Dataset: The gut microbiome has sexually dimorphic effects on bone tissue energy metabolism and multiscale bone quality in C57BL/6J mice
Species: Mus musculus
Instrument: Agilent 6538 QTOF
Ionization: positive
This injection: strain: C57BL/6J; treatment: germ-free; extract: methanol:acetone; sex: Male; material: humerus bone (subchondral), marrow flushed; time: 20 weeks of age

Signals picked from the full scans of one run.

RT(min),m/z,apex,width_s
0.19,150.123,2.1e4,42
0.21,158.959,2.4e4,39
0.28,135.001,9.6e3,39
0.30,362.924,9.5e3,39
0.37,294.932,1.6e4,39
0.39,138.101,1.0e4,27
0.39,137.110,9.0e3,42
0.44,162.996,9.4e3,15
0.55,162.123,8.8e3,42
0.62,261.128,9.5e3,41
0.83,685.423,1.7e4,5
0.85,659.281,1.8e4,7
0.85,553.251,1.2e4,7
0.87,343.216,2.2e4,4
0.87,419.179,1.8e4,5
0.89,521.299,7.1e4,5
0.89,398.235,2.8e4,5
0.89,433.251,1.5e4,5
0.92,491.292,1.1e4,4
0.94,437.190,6.1e5,4
0.98,537.333,2.3e6,5
0.98,560.407,2.3e6,4
0.98,493.306,1.4e6,7
0.98,516.380,1.2e6,4
0.98,460.262,1.2e6,5
0.98,605.438,8.4e5,5
0.98,472.353,5.6e5,4
0.98,595.374,1.4e5,5
0.98,618.446,1.2e5,7
1.01,625.385,3.3e6,5
1.01,581.354,2.8e6,7
1.01,648.459,1.7e6,5
1.01,620.428,1.2e6,7
1.01,576.401,8.8e5,5
1.01,851.391,5.6e5,10
1.01,415.208,5.5e5,5
1.01,449.279,4.5e5,5
1.01,532.379,4.2e5,5
1.01,438.187,3.0e5,12
1.01,639.395,1.7e5,5
